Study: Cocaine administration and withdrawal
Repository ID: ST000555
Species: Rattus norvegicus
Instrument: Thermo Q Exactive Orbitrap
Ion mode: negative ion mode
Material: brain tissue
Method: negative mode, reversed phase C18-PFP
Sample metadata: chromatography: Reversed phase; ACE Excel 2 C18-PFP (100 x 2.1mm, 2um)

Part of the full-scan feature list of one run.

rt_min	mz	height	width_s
5.51	314.4	7.6e3	2
5.51	85.0	6.8e3	5
5.51	772.4	6.1e3	4
5.52	894.7	2.8e4	3
5.52	869.8	2.7e4	5
5.52	702.6	2.3e4	4
5.52	481.2	2.3e4	4
5.52	669.3	1.7e4	2
5.52	798.5	1.6e4	3
5.52	373.3	1.5e4	3
5.52	622.8	1.5e4	3
5.52	705.6	1.4e4	3
5.52	407.3	1.3e4	4
5.52	758.8	1.2e4	3
5.52	503.1	1.0e4	2
5.52	986.7	9.3e3	3
5.52	927.0	9.2e3	2
5.52	677.3	8.8e3	2
5.52	505.8	8.5e3	4
5.52	443.3	5.8e3	2
5.53	885.6	3.7e4	3
5.53	372.3	2.9e4	2
5.53	619.7	2.8e4	4
5.53	382.9	2.2e4	3
5.53	353.2	2.1e4	2
5.53	667.5	1.9e4	5
5.53	919.5	1.2e4	2
5.53	854.3	1.1e4	2
5.53	602.7	8.8e3	4
5.53	405.3	8.8e3	4
5.53	839.3	6.2e3	3
5.53	651.6	3.0e4	2
5.53	311.4	2.2e4	6
5.53	533.0	1.2e4	2
5.53	415.2	1.1e4	4
5.53	720.6	9.4e3	4
5.53	185.1	9.0e3	3
5.54	895.9	2.1e4	3
5.54	910.3	1.7e4	10
5.54	594.9	1.6e4	3
5.54	670.5	1.5e4	5
5.54	827.5	1.4e4	4
5.54	95.0	1.3e4	4
5.54	908.3	1.2e4	7
5.54	397.3	1.2e4	2
5.54	674.6	1.2e4	4
5.54	480.4	1.0e4	6
5.55	932.9	3.1e4	4
5.55	930.7	2.2e4	4
5.55	668.6	1.2e4	11
5.55	686.5	1.2e4	2
5.55	866.3	1.2e4	2
5.55	954.8	1.1e4	4
5.55	87.0	1.0e4	10
5.55	520.7	6.6e3	2
5.55	438.4	6.0e3	4
5.55	775.8	5.5e3	2
5.55	392.9	3.1e4	4
5.55	718.6	2.0e4	4
5.55	391.4	1.5e4	4
5.55	893.3	1.3e4	3
5.55	341.0	1.2e4	3
5.55	744.6	8.1e3	2
5.55	424.5	6.9e3	3
5.55	578.7	6.7e3	4
5.55	408.3	6.7e3	4
5.55	735.6	5.3e3	4
5.56	165.1	8.5e3	5
5.56	704.7	7.6e3	5
5.56	964.9	7.0e3	3
5.57	666.7	2.3e4	16
5.57	678.5	1.7e4	4
5.57	894.3	1.5e4	4
5.57	431.3	1.3e4	2
5.57	370.4	1.1e4	8
5.57	304.3	7.4e3	1
5.57	835.4	3.8e4	10
5.57	157.1	3.2e4	2
5.57	409.5	3.1e4	3
5.57	763.7	3.1e4	3
5.57	355.6	2.1e4	3
5.57	710.3	2.0e4	2
5.57	773.7	1.9e4	3
5.57	593.4	1.9e4	2
5.57	962.4	1.7e4	2
5.57	854.0	1.7e4	2
5.57	433.4	1.6e4	6
5.57	780.7	1.4e4	6
5.57	505.4	1.4e4	2
5.57	213.2	1.4e4	6
5.57	421.3	1.4e4	6
5.57	401.5	1.3e4	1
5.57	495.4	1.2e4	3
5.57	959.5	1.1e4	5
5.57	492.5	1.1e4	3
5.57	983.8	1.1e4	2
5.57	817.5	1.1e4	2
5.57	613.2	1.0e4	3
5.57	677.5	9.7e3	2
5.57	654.6	9.7e3	3
5.57	277.3	9.3e3	3
5.57	313.3	9.2e3	2
5.57	195.1	6.7e3	2
5.57	508.9	6.1e3	4
5.57	742.9	5.8e3	3
5.58	398.6	3.8e4	5
5.58	882.1	3.6e4	3
5.58	761.6	3.3e4	2
5.58	964.4	3.3e4	2
5.58	940.3	3.1e4	2
5.58	766.4	3.0e4	3
5.58	957.8	2.4e4	3
5.58	782.6	2.4e4	6
5.58	942.2	2.3e4	6
5.58	673.7	2.3e4	6
5.58	652.6	2.1e4	4
5.58	429.8	1.8e4	2
5.58	485.5	1.7e4	3
5.58	837.4	1.6e4	2
5.58	910.9	1.6e4	2
5.58	937.8	1.5e4	3
5.58	457.3	1.5e4	2
5.58	171.2	1.5e4	3
5.58	693.5	1.4e4	4
5.58	829.4	1.4e4	6
5.58	371.3	1.3e4	4
5.58	734.4	1.3e4	2
5.58	795.3	1.1e4	4
5.58	358.3	1.1e4	3
5.58	419.3	9.6e3	4
5.58	422.5	8.3e3	3
5.58	507.9	7.8e3	5
5.58	449.4	6.6e3	6
5.58	715.7	6.1e3	4
5.59	912.2	3.7e4	2
5.59	956.4	3.0e4	3
5.59	898.2	2.9e4	3
5.59	687.6	2.3e4	3
5.59	943.9	1.8e4	3
5.59	934.5	1.7e4	2
5.59	377.1	1.7e4	2
5.59	464.3	1.7e4	4
5.59	719.6	1.6e4	4
5.59	970.6	1.6e4	5
5.59	586.3	1.5e4	3
5.59	379.3	1.3e4	3
5.59	241.3	1.2e4	6
5.59	981.6	1.2e4	4
5.59	926.0	1.1e4	3
5.59	395.6	1.1e4	4
5.59	423.6	9.8e3	4
5.59	388.5	9.3e3	5
5.59	506.9	8.9e3	3
5.59	117.0	5.9e3	3
5.59	167.1	5.7e3	4
5.59	533.4	5.5e3	6
5.59	899.4	3.6e4	5
5.59	762.7	2.6e4	4
5.59	360.5	2.3e4	3
5.59	619.6	2.0e4	3
5.59	461.5	1.7e4	4
5.59	854.4	1.6e4	11
5.59	249.3	1.6e4	3
5.59	842.5	1.5e4	6
5.59	231.3	1.4e4	3
5.59	595.5	1.2e4	2
5.59	585.2	1.2e4	4
5.59	920.2	1.2e4	5
5.59	535.6	1.2e4	12
5.59	348.4	1.1e4	6
5.59	455.4	1.0e4	5
5.59	553.4	9.7e3	8
5.59	721.0	8.6e3	2
5.60	660.7	3.8e4	7
5.60	903.2	3.3e4	3
5.60	688.8	2.9e4	8
5.60	367.2	2.9e4	2
5.60	885.8	2.7e4	3
5.60	923.5	2.0e4	4
5.60	418.5	2.0e4	4
5.60	606.7	1.6e4	4
5.60	757.6	1.5e4	2
5.60	773.4	1.3e4	9
5.60	785.3	1.2e4	4
5.60	443.2	1.2e4	1
5.60	337.4	1.1e4	3
5.60	852.2	1.1e4	2
5.60	384.5	1.1e4	4
5.61	904.0	3.7e4	3
5.61	381.3	3.4e4	3
5.61	675.0	2.0e4	2
5.61	867.4	1.6e4	3
5.61	158.1	1.5e4	4
5.61	322.4	1.4e4	4
5.61	812.5	1.2e4	5
5.61	948.1	1.1e4	6
5.61	922.1	8.7e3	5
5.61	799.7	8.4e3	6
5.61	386.4	8.2e3	5
5.61	504.8	6.0e3	3
5.61	810.9	3.7e4	4
5.61	930.5	3.5e4	3
5.61	592.0	3.2e4	3
5.61	916.1	2.9e4	2
5.61	448.5	2.7e4	2
5.61	843.9	2.3e4	4
5.61	892.0	2.0e4	3
5.61	954.0	2.0e4	3
5.61	392.0	2.0e4	3
5.61	143.2	1.6e4	3
5.61	928.6	1.5e4	3
5.61	394.9	1.5e4	3
5.61	939.0	1.4e4	7
5.61	378.1	1.3e4	3
5.61	201.2	1.2e4	5
5.61	697.1	1.2e4	4
5.61	520.6	1.0e4	4
5.61	555.3	1.0e4	5
5.61	465.5	9.9e3	6
5.61	539.4	7.6e3	4
5.61	361.4	7.6e3	9
5.61	814.3	7.4e3	5
5.61	997.1	6.4e3	3
5.61	138.1	5.9e3	5
5.61	413.4	5.9e3	3
5.62	906.1	2.6e4	3
5.62	790.6	2.1e4	4
5.62	892.4	2.1e4	11
5.62	692.2	2.0e4	5
5.62	578.1	1.9e4	2
5.62	952.2	1.9e4	2
5.62	686.4	1.3e4	1
5.62	710.8	1.2e4	3
5.62	474.5	1.1e4	9
5.62	671.8	1.1e4	3
5.62	502.4	9.9e3	4
5.62	225.3	9.2e3	4
5.62	744.6	8.1e3	7
5.62	306.4	7.7e3	6
5.62	506.0	7.2e3	4
5.62	390.6	6.8e3	5
5.62	880.4	6.5e3	4
5.62	453.2	6.4e3	3
5.62	135.1	6.0e3	7
5.63	878.2	1.8e4	3
5.63	101.0	1.3e4	5
5.63	946.0	1.3e4	9
5.63	481.6	1.3e4	3
5.63	723.5	1.0e4	5
5.63	796.5	8.5e3	2
5.63	493.6	8.3e3	9
5.63	743.5	7.6e3	2
5.63	304.4	6.8e3	5
5.63	788.5	6.7e3	3
5.63	584.4	5.6e3	3
5.63	211.2	5.5e3	8
5.64	631.9	2.4e4	3
5.64	324.4	1.7e4	2
5.64	806.3	1.6e4	7
5.64	933.9	1.4e4	3
5.64	943.2	1.3e4	7
5.64	293.2	1.2e4	4
5.64	966.0	9.6e3	5
5.64	775.6	8.4e3	4
5.64	982.1	8.1e3	5
5.64	879.7	6.4e3	4
5.64	349.0	6.4e3	2
5.64	629.4	5.8e3	4
5.64	810.5	3.8e4	5
5.64	957.3	2.4e4	2
5.64	897.2	2.2e4	2
5.64	481.4	1.4e4	13
5.64	853.7	1.3e4	2
5.64	780.4	1.2e4	2
5.64	907.1	1.1e4	4
5.64	423.5	1.1e4	2
5.64	917.4	1.1e4	3
5.64	707.6	9.4e3	4
5.64	548.5	7.1e3	2
5.64	366.7	6.8e3	2
5.64	383.9	6.3e3	5
5.64	733.2	6.0e3	4
5.65	690.6	2.6e4	13
5.65	219.2	2.6e4	4
5.65	275.3	2.1e4	3
5.65	882.4	1.7e4	5
5.65	839.8	1.2e4	4
5.65	682.6	9.9e3	5
5.65	85.0	9.8e3	7
5.65	669.5	9.3e3	4
5.65	289.3	8.4e3	3
5.65	703.4	7.7e3	5
5.65	353.4	7.6e3	3
5.65	374.4	7.5e3	5
5.65	997.8	6.3e3	4
5.65	521.6	6.2e3	10
5.65	507.5	6.0e3	5
5.66	391.7	2.4e4	4
5.66	355.0	2.3e4	6
5.66	257.3	2.2e4	2
5.66	711.5	1.9e4	2
5.66	913.5	1.4e4	2
5.66	667.5	1.4e4	6
5.66	356.1	1.3e4	3
5.66	910.0	1.2e4	2
5.66	881.4	9.5e3	4
5.66	686.8	8.7e3	5
5.66	408.6	8.0e3	4
5.66	596.6	7.8e3	11
5.66	295.3	2.0e4	2
5.66	946.7	1.7e4	2
5.66	700.8	1.6e4	5
5.66	828.3	1.3e4	5
5.66	837.3	1.3e4	12
5.66	213.2	1.0e4	5
5.66	407.4	9.9e3	3
5.66	371.5	9.1e3	4
5.66	813.9	6.9e3	2
5.66	414.8	6.8e3	5
5.66	964.1	6.6e3	2
5.66	640.5	6.2e3	6
5.67	884.3	3.0e4	10
5.67	554.1	2.7e4	2
5.67	592.7	2.0e4	8
5.67	911.4	2.0e4	3
5.67	569.0	1.6e4	2
5.67	610.2	1.3e4	5
5.67	679.8	9.8e3	3
5.67	369.2	9.0e3	6
5.67	382.1	8.6e3	3
5.67	415.2	8.2e3	7
5.67	972.7	8.0e3	3
5.67	387.2	6.4e3	6
5.67	439.5	5.2e3	7
5.68	783.7	1.7e4	5
5.68	113.0	1.4e4	12
5.68	952.8	1.3e4	3
5.68	912.0	1.3e4	5
5.68	469.3	1.2e4	2
5.68	918.3	1.2e4	2
5.68	685.3	1.1e4	2
5.68	796.8	1.0e4	1
5.68	986.4	9.2e3	4
5.68	567.6	8.6e3	3
5.68	827.8	8.0e3	10
5.68	803.2	7.4e3	6
5.68	683.5	7.3e3	12
5.68	377.4	6.5e3	5
5.68	487.5	6.2e3	4
5.68	772.5	5.8e3	5
5.68	725.6	5.8e3	4
5.68	710.4	1.5e4	5
5.68	941.8	1.5e4	5
5.68	925.2	1.4e4	4
5.68	336.4	1.3e4	5
5.68	930.2	1.1e4	4
5.68	855.4	1.1e4	2
5.68	373.9	8.7e3	3
5.68	880.9	7.7e3	5
5.68	733.7	6.4e3	3
5.68	508.3	5.6e3	3
5.68	565.0	5.4e3	3
5.69	932.1	2.8e4	7
5.69	869.4	1.9e4	4
5.69	593.9	1.8e4	5
5.69	595.5	1.3e4	3
5.69	537.3	1.0e4	6
5.69	397.2	9.6e3	5
5.69	866.8	9.2e3	4
5.69	928.3	9.0e3	5
5.69	523.1	7.5e3	7
5.69	251.3	7.3e3	5
5.69	719.5	6.7e3	3
5.69	740.7	6.0e3	3
5.69	938.1	5.5e3	5
5.70	904.6	1.7e4	6
5.70	959.9	1.4e4	10
5.70	688.4	1.2e4	4
5.70	706.4	1.1e4	4
5.70	907.6	1.0e4	7
5.70	912.5	9.5e3	4
5.70	437.7	9.0e3	3
5.70	441.3	8.7e3	12
5.70	924.6	7.0e3	6
5.70	578.8	6.9e3	3
5.70	429.1	6.9e3	5
5.70	653.6	6.8e3	4
5.70	506.4	1.5e4	2
5.70	924.0	1.3e4	6
5.70	670.7	1.1e4	7
5.70	654.4	9.0e3	2
5.70	435.3	8.6e3	3
5.70	270.3	7.1e3	2
5.70	623.8	5.9e3	4
5.70	613.1	5.8e3	5
5.71	957.7	2.6e4	5
5.71	399.0	2.2e4	6
5.71	881.9	1.9e4	2
5.71	437.4	1.8e4	3
5.71	830.8	1.5e4	6
